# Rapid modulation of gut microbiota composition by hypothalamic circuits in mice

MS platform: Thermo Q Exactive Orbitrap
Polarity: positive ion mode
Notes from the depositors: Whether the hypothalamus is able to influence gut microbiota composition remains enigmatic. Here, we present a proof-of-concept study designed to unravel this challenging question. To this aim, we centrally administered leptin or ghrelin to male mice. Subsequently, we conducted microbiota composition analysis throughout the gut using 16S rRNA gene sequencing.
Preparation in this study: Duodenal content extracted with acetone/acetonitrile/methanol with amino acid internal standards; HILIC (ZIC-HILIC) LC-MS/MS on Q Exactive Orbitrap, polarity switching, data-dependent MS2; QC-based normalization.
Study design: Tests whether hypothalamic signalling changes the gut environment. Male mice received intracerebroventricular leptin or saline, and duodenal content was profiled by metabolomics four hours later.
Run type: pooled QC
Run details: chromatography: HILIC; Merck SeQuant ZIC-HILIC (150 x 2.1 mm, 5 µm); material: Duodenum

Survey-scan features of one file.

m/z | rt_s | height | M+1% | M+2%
392.2172 | 89 | 3.5e5 | - | -
158.0810 | 89 | 3.4e5 | - | -
224.1278 | 89 | 2.5e5 | - | -
123.0180 | 89 | 2.4e5 | - | -
321.1725 | 89 | 1.8e5 | - | -
260.1489 | 89 | 1.7e5 | - | -
544.3140 | 89 | 1.5e5 | - | -
170.1174 | 89 | 1.4e5 | - | -
274.1645 | 89 | 1.4e5 | - | -
121.1013 | 89 | 1.4e5 | - | -
101.0709 | 89 | 1.4e5 | - | -
164.0375 | 89 | 1.2e5 | - | -
80.0494 | 89 | 1.2e5 | - | -
118.0650 | 89 | 1.2e5 | - | -
369.3508 | 89 | 1.2e5 | - | -
118.0861 | 89 | 1.1e5 | - | -
237.1482 | 89 | 1.1e5 | - | -
378.1499 | 89 | 9.3e4 | - | -
164.0817 | 92 | 1.7e6 | - | -
119.0605 | 92 | 1.4e6 | - | -
328.2225 | 92 | 1.3e6 | 17 | -
344.2611 | 92 | 1.3e6 | - | -
79.0412 | 92 | 1.3e6 | - | -
344.2274 | 92 | 7.9e5 | - | -
358.2330 | 92 | 6.8e5 | 17 | -
441.3066 | 92 | 5.5e5 | - | -
243.1699 | 92 | 4.4e5 | - | -
115.0500 | 92 | 3.3e5 | - | -
67.0418 | 92 | 2.8e5 | - | -
342.2017 | 92 | 1.8e5 | - | -
204.1230 | 92 | 1.7e5 | - | -
156.0767 | 92 | 1.5e5 | - | -
358.2774 | 92 | 1.4e5 | - | -
370.2328 | 92 | 6.8e4 | - | -
443.2859 | 95 | 8.0e5 | 24 | -
469.3017 | 95 | 7.6e5 | - | -
325.2117 | 95 | 7.0e5 | - | -
217.1182 | 95 | 5.9e5 | - | -
401.2385 | 95 | 5.9e5 | - | -
344.2174 | 95 | 4.4e5 | - | -
240.1439 | 95 | 4.2e5 | - | -
155.1065 | 95 | 3.9e5 | - | -
386.2278 | 95 | 2.9e5 | - | -
439.2910 | 95 | 2.9e5 | - | -
457.2475 | 95 | 1.4e5 | - | -
318.1730 | 95 | 8.0e4 | - | -
517.3020 | 95 | 7.8e4 | - | -
81.0425 | 95 | 6.8e4 | - | -
385.2440 | 98 | 1.5e6 | 20 | -
302.1707 | 98 | 6.8e5 | - | -
246.1520 | 98 | 6.2e5 | - | -
388.2535 | 98 | 4.5e5 | - | -
192.1052 | 98 | 3.7e5 | - | -
406.2329 | 98 | 3.4e5 | - | -
401.1848 | 98 | 3.2e5 | - | -
230.1649 | 98 | 2.5e5 | - | -
229.1545 | 98 | 1.6e5 | - | -
802.6756 | 98 | 1.4e5 | - | -
128.1069 | 98 | 8.4e4 | - | -
187.1076 | 102 | 1.6e6 | - | -
427.2911 | 102 | 1.5e6 | - | -
357.1109 | 102 | 1.3e6 | - | -
404.2273 | 102 | 1.1e6 | - | -
718.5803 | 102 | 9.4e5 | - | -
256.1023 | 102 | 6.6e5 | - | -
193.1586 | 102 | 6.5e5 | - | -
164.0930 | 102 | 3.6e5 | - | -
202.1072 | 102 | 3.6e5 | - | -
255.0648 | 102 | 2.8e5 | - | -
445.2648 | 102 | 2.8e5 | - | -
400.2437 | 102 | 2.5e5 | - | -
198.1124 | 102 | 2.4e5 | - | -
455.2861 | 102 | 2.2e5 | - | -
83.0400 | 102 | 2.1e5 | - | -
223.1690 | 102 | 2.0e5 | - | -
135.1167 | 102 | 1.7e5 | - | -
387.2232 | 102 | 1.5e5 | - | -
459.2268 | 102 | 1.3e5 | - | -
392.1835 | 102 | 1.1e5 | - | -
232.1367 | 102 | 8.3e4 | - | -
542.3544 | 105 | 1.3e6 | - | -
417.2160 | 105 | 1.3e6 | - | -
146.9802 | 105 | 9.6e5 | - | -
472.2759 | 105 | 6.7e5 | - | -
227.1751 | 105 | 6.6e5 | - | -
484.3626 | 105 | 5.0e5 | 26 | -
432.2798 | 105 | 3.4e5 | 22 | -
348.1581 | 105 | 2.9e5 | - | -
373.2215 | 105 | 2.7e5 | - | -
484.3116 | 105 | 2.0e5 | - | -
320.1601 | 105 | 1.3e5 | - | -
346.1967 | 108 | 1.3e6 | 16 | 14
178.0895 | 108 | 6.0e5 | - | -
290.1163 | 108 | 3.0e5 | - | -
483.3169 | 108 | 1.1e5 | - | -
178.1226 | 108 | 1.1e5 | - | -
357.2125 | 108 | 8.3e4 | - | -
262.1645 | 112 | 1.6e6 | - | -
481.3268 | 112 | 1.3e6 | 29 | -
261.1441 | 112 | 1.2e6 | - | -
376.1531 | 112 | 1.1e6 | - | -
154.0498 | 112 | 8.7e5 | - | -
464.2999 | 112 | 5.3e5 | - | -
245.1493 | 112 | 5.3e5 | - | -
227.1387 | 112 | 3.0e5 | - | -
184.0967 | 112 | 2.1e5 | - | -
127.0865 | 112 | 2.0e5 | - | -
326.2068 | 112 | 1.9e5 | - | -
316.1320 | 112 | 1.8e5 | - | -
569.3652 | 112 | 1.3e5 | - | -
102.0549 | 112 | 1.0e5 | - | -
314.1705 | 112 | 6.2e4 | - | -
532.2801 | 112 | 6.0e4 | - | -
330.1734 | 112 | 5.8e4 | - | -
286.1757 | 115 | 1.4e6 | 12 | -
385.2439 | 115 | 1.3e6 | 22 | -
90.0549 | 115 | 1.3e6 | - | -
533.3253 | 115 | 1.3e6 | - | -
316.1862 | 115 | 1.1e6 | 13 | -
376.2226 | 115 | 1.0e6 | - | -
190.0895 | 115 | 9.2e5 | - | -
436.2536 | 115 | 6.4e5 | - | -
208.0637 | 115 | 5.5e5 | - | -
295.0777 | 115 | 5.0e5 | - | -
358.1966 | 115 | 4.9e5 | - | -
176.0375 | 115 | 4.8e5 | - | -
247.1285 | 115 | 4.7e5 | - | -
390.2349 | 115 | 4.3e5 | - | -
415.2545 | 115 | 4.3e5 | 20 | -
154.0615 | 115 | 4.3e5 | - | -
88.0756 | 115 | 4.2e5 | - | -
277.1216 | 115 | 4.1e5 | - | -
401.2389 | 115 | 3.7e5 | - | -
453.3068 | 115 | 3.4e5 | - | -
360.2120 | 115 | 3.4e5 | - | -
290.1417 | 115 | 3.3e5 | - | -
130.0611 | 115 | 3.2e5 | - | -
457.3014 | 115 | 3.1e5 | - | -
431.2315 | 115 | 2.8e5 | - | -
371.2284 | 115 | 2.7e5 | - | -
230.1021 | 115 | 2.7e5 | - | -
473.2965 | 115 | 2.4e5 | - | -
224.0763 | 115 | 2.3e5 | - | -
185.0920 | 115 | 2.2e5 | - | -
390.1688 | 115 | 2.2e5 | - | -
416.2104 | 115 | 2.2e5 | - | -
444.2221 | 115 | 2.1e5 | - | -
239.1640 | 115 | 2.1e5 | - | -
459.2805 | 115 | 2.1e5 | - | -
199.1076 | 115 | 2.0e5 | - | -
470.2961 | 115 | 1.9e5 | - | -
463.2211 | 115 | 1.9e5 | - | -
433.2109 | 115 | 1.9e5 | - | -
141.1134 | 115 | 1.6e5 | - | -
234.1850 | 115 | 1.5e5 | - | -
457.2652 | 115 | 1.5e5 | - | -
500.3071 | 115 | 1.5e5 | - | -
405.1798 | 115 | 1.3e5 | - | -
284.1600 | 115 | 1.3e5 | - | -
272.1311 | 115 | 1.2e5 | - | -
512.3427 | 115 | 1.2e5 | - | -
419.1952 | 115 | 1.1e5 | - | -
356.2173 | 115 | 9.7e4 | - | -
530.2980 | 115 | 9.5e4 | - | -
485.2963 | 115 | 8.9e4 | - | -
167.0735 | 115 | 8.5e4 | - | -
443.2498 | 115 | 7.1e4 | - | -
165.0908 | 115 | 7.1e4 | - | -
122.0844 | 115 | 6.6e4 | - | -
235.1691 | 115 | 6.5e4 | - | -
228.1228 | 115 | 6.0e4 | - | -
142.0862 | 115 | 4.8e4 | - | -
206.1386 | 115 | 4.6e4 | - | -
173.1284 | 118 | 3.6e5 | - | -
518.2638 | 118 | 3.5e5 | - | -
413.2389 | 118 | 3.1e5 | - | -
277.1543 | 118 | 2.9e5 | - | -
476.3060 | 118 | 2.6e5 | 21 | -
340.2225 | 118 | 2.4e5 | - | -
259.1649 | 118 | 2.3e5 | - | -
177.1637 | 118 | 2.1e5 | - | -
195.1743 | 118 | 2.1e5 | - | -
528.3382 | 118 | 1.7e5 | - | -
501.3353 | 118 | 1.6e5 | - | -
328.1861 | 118 | 1.5e5 | - | -
486.2892 | 118 | 1.4e5 | - | -
229.1179 | 118 | 8.9e4 | - | -
166.1226 | 118 | 7.9e4 | - | -
200.1280 | 118 | 7.0e4 | - | -
334.1758 | 118 | 6.2e4 | - | -
156.1018 | 121 | 1.1e6 | - | -
417.2336 | 121 | 8.1e5 | - | -
344.2175 | 121 | 5.2e5 | - | -
123.0854 | 121 | 3.2e5 | 18 | -
213.1232 | 121 | 2.5e5 | - | -
172.0966 | 121 | 2.3e5 | - | -
155.1066 | 121 | 2.1e5 | - | -
504.2481 | 121 | 1.6e5 | - | -
526.2684 | 121 | 1.4e5 | - | -
555.3491 | 121 | 9.3e4 | - | -
471.2628 | 121 | 8.7e4 | - | -
502.2870 | 121 | 6.7e4 | - | -
136.0617 | 121 | 6.6e4 | - | -
182.1175 | 121 | 6.2e4 | - | -
615.3187 | 121 | 5.5e4 | - | -
425.2389 | 125 | 1.2e6 | 20 | -
151.0614 | 125 | 9.3e5 | - | -
497.3581 | 125 | 8.5e5 | 28 | -
844.6862 | 125 | 8.2e5 | 57 | 20
298.0964 | 125 | 5.2e5 | - | -
190.1072 | 125 | 4.9e5 | - | -
480.3315 | 125 | 4.3e5 | - | -
334.1425 | 125 | 4.2e5 | - | -
185.1284 | 125 | 3.9e5 | - | -
472.2218 | 125 | 3.7e5 | 24 | -
332.1634 | 125 | 3.3e5 | 17 | -
118.0498 | 125 | 2.7e5 | - | -
155.1178 | 125 | 2.5e5 | - | -
141.0038 | 125 | 2.4e5 | - | -
568.4565 | 125 | 2.4e5 | 36 | -
170.0810 | 125 | 2.3e5 | - | -
399.2235 | 125 | 2.3e5 | - | -
466.3158 | 125 | 2.2e5 | - | -
816.6552 | 125 | 1.8e5 | - | -
483.3432 | 125 | 1.5e5 | - | -
510.3278 | 125 | 1.4e5 | - | -
168.1018 | 125 | 8.3e4 | - | -
842.6708 | 125 | 8.2e4 | - | -
832.6864 | 125 | 7.6e4 | 46 | -
491.2516 | 125 | 5.9e4 | - | -
408.2926 | 128 | 1.7e6 | 23 | -
551.2854 | 128 | 1.1e6 | - | -
669.4140 | 128 | 1.0e6 | 37 | -
183.1127 | 128 | 9.6e5 | - | -
461.2713 | 128 | 8.7e5 | - | -
164.0738 | 128 | 7.6e5 | - | -
540.4253 | 128 | 3.8e5 | 34 | -
342.2017 | 128 | 3.1e5 | - | -
441.2703 | 128 | 2.9e5 | - | -
818.6707 | 128 | 2.5e5 | 47 | -
790.6392 | 128 | 2.3e5 | 54 | -
595.3802 | 128 | 2.0e5 | - | -
372.2124 | 128 | 1.1e5 | - | -
261.1264 | 128 | 1.0e5 | - | -
514.3222 | 128 | 9.3e4 | - | -
100.0392 | 128 | 5.7e4 | - | -
291.1005 | 131 | 1.4e6 | - | -
100.0756 | 131 | 1.1e6 | - | -
884.5428 | 131 | 6.8e5 | 61 | 25
526.3231 | 131 | 6.6e5 | 29 | -
597.3059 | 131 | 4.3e5 | 33 | -
139.1117 | 131 | 3.2e5 | - | -
169.0970 | 131 | 2.5e5 | - | -
389.1847 | 131 | 2.3e5 | - | -
762.6078 | 131 | 2.3e5 | 47 | -
447.2595 | 131 | 2.1e5 | - | -
402.1688 | 131 | 2.0e5 | - | -
291.1658 | 131 | 2.0e5 | - | -
650.3894 | 131 | 1.7e5 | - | -
520.3325 | 131 | 1.3e5 | - | -
288.1439 | 131 | 1.1e5 | - | -
552.3750 | 131 | 1.0e5 | - | -
344.1810 | 131 | 9.5e4 | - | -
860.5428 | 131 | 8.5e4 | - | -
141.1022 | 135 | 3.4e5 | - | -
288.1551 | 135 | 1.0e5 | - | -
433.2441 | 135 | 7.9e4 | - | -
246.0970 | 135 | 7.3e4 | - | -
451.2183 | 135 | 7.3e4 | - | -
264.1077 | 135 | 6.7e4 | - | -
332.1810 | 138 | 3.1e5 | - | -
320.1270 | 138 | 2.5e5 | - | -
250.0933 | 138 | 2.0e5 | - | -
446.2060 | 138 | 8.5e4 | - | -
217.1181 | 141 | 1.1e6 | - | -
836.5428 | 141 | 9.1e5 | 50 | -
496.3123 | 141 | 9.0e5 | 25 | -
435.1904 | 141 | 8.6e5 | - | -
248.1139 | 141 | 5.8e5 | - | -
340.2301 | 141 | 5.6e5 | - | -
445.2651 | 141 | 3.8e5 | 23 | -
175.1481 | 141 | 3.3e5 | - | -
261.1442 | 141 | 3.1e5 | - | -
329.1525 | 141 | 2.7e5 | - | -
277.0849 | 141 | 2.4e5 | - | -
364.1863 | 141 | 2.1e5 | - | -
127.1117 | 141 | 1.8e5 | - | -
282.1192 | 141 | 1.7e5 | - | -
468.2814 | 141 | 1.6e5 | - | -
443.2316 | 141 | 1.4e5 | - | -
366.1754 | 141 | 1.3e5 | - | -
581.3650 | 141 | 1.2e5 | - | -
394.1963 | 141 | 9.9e4 | - | -
477.2359 | 141 | 9.5e4 | - | -
455.2494 | 141 | 9.2e4 | - | -
126.0913 | 141 | 9.0e4 | - | -
145.0971 | 141 | 8.9e4 | - | -
500.2524 | 141 | 6.8e4 | - | -
385.2718 | 141 | 6.3e4 | - | -
134.0811 | 141 | 6.1e4 | - | -
515.2862 | 141 | 5.3e4 | - | -
433.2104 | 141 | 5.3e4 | - | -
200.0917 | 141 | 5.0e4 | - | -
98.0712 | 141 | 4.8e4 | - | -
399.2597 | 144 | 1.2e6 | 20 | -
357.2128 | 144 | 1.1e6 | 16 | -
427.2547 | 144 | 9.8e5 | 19 | -
258.1445 | 144 | 6.4e5 | 8 | -
358.1971 | 144 | 2.8e5 | - | -
482.3295 | 144 | 2.2e5 | 23 | -
484.2760 | 144 | 2.2e5 | - | -
392.1911 | 144 | 2.1e5 | - | -
431.2317 | 144 | 1.6e5 | - | -
812.5429 | 144 | 1.3e5 | - | -
176.0916 | 144 | 1.3e5 | - | -
360.2121 | 144 | 1.1e5 | - | -
448.2535 | 144 | 9.5e4 | - | -
429.2342 | 144 | 9.2e4 | - | -
374.1628 | 144 | 9.0e4 | - | -
450.2693 | 144 | 9.0e4 | - | -
234.0792 | 144 | 7.0e4 | - | -
273.1634 | 144 | 6.5e4 | - | -
583.2909 | 144 | 5.6e4 | - | -
359.1918 | 148 | 1.1e6 | - | -
180.0879 | 148 | 6.4e5 | - | -
83.0577 | 148 | 4.1e5 | - | -
486.2919 | 148 | 4.1e5 | 25 | -
161.0920 | 148 | 3.3e5 | - | -
376.2185 | 148 | 3.3e5 | - | -
405.1684 | 148 | 2.6e5 | - | -
544.3128 | 148 | 1.7e5 | 42 | -
388.1529 | 148 | 1.6e5 | - | -
480.2777 | 148 | 1.3e5 | 35 | -
304.1322 | 148 | 1.3e5 | - | -
418.2256 | 148 | 1.3e5 | - | -
557.3614 | 148 | 9.9e4 | - | -
287.1599 | 148 | 9.1e4 | - | -
564.3583 | 148 | 6.1e4 | - | -
83.0516 | 148 | 5.8e4 | - | -
383.2284 | 148 | 5.7e4 | - | -
123.0854 | 151 | 8.0e5 | - | -
256.1289 | 151 | 7.8e5 | - | -
185.0919 | 151 | 2.5e5 | - | -
434.2379 | 151 | 1.9e5 | 19 | -
121.0508 | 151 | 1.7e5 | - | -
232.1290 | 151 | 1.6e5 | - | -
223.1691 | 151 | 1.3e5 | - | -
301.1213 | 151 | 1.0e5 | - | -
327.1657 | 151 | 9.6e4 | - | -
81.0422 | 151 | 8.5e4 | - | -
276.1438 | 151 | 6.3e4 | - | -
484.3127 | 154 | 4.4e5 | 25 | -
524.3438 | 154 | 2.9e5 | - | -
129.0658 | 154 | 1.8e5 | - | -
540.3382 | 154 | 1.6e5 | 32 | -
568.4565 | 154 | 1.0e5 | - | -
346.1430 | 154 | 7.8e4 | - | -
443.2861 | 154 | 7.5e4 | - | -
626.3875 | 154 | 7.3e4 | - | -
174.1488 | 154 | 6.8e4 | - | -
385.2077 | 154 | 6.7e4 | - | -
461.2599 | 154 | 5.9e4 | - | -
326.2069 | 154 | 4.6e4 | - | -
189.0868 | 158 | 9.9e5 | 8 | -
371.2283 | 158 | 9.3e5 | 13 | -
529.2938 | 158 | 8.1e5 | 28 | -
512.3075 | 158 | 6.9e5 | - | -
292.1209 | 158 | 6.0e5 | - | -
276.1009 | 158 | 5.9e5 | 9 | -
321.1110 | 158 | 4.9e5 | - | -
344.2176 | 158 | 4.0e5 | - | -
788.5428 | 158 | 3.4e5 | 51 | -
420.2452 | 158 | 3.3e5 | - | -
769.4805 | 158 | 3.0e5 | 37 | -
442.2654 | 158 | 2.8e5 | 18 | -
114.0548 | 158 | 2.5e5 | - | -
226.1435 | 158 | 2.3e5 | - | -
375.1690 | 158 | 2.2e5 | - | -
431.2496 | 158 | 2.0e5 | - | -
453.1797 | 158 | 2.0e5 | - | -
146.0270 | 158 | 1.8e5 | - | -
790.5580 | 158 | 1.8e5 | 46 | 27
318.1654 | 158 | 1.8e5 | - | -
284.1602 | 158 | 1.7e5 | - | -
505.2323 | 158 | 1.7e5 | - | -
303.1546 | 158 | 1.7e5 | 31 | -
212.1643 | 158 | 1.6e5 | - | -
118.0684 | 158 | 1.4e5 | - | -
348.1471 | 158 | 1.2e5 | - | -
202.1072 | 158 | 1.2e5 | - | -
742.5371 | 158 | 1.1e5 | - | -
387.2231 | 158 | 1.1e5 | - | -
378.2021 | 158 | 9.2e4 | - | -
315.1368 | 158 | 8.9e4 | - | -
566.5502 | 158 | 7.9e4 | - | -
255.1336 | 158 | 7.9e4 | - | -
337.2726 | 158 | 7.6e4 | - | -
744.5516 | 158 | 7.3e4 | - | -
130.0611 | 158 | 7.0e4 | - | -
770.5678 | 158 | 6.5e4 | 56 | -
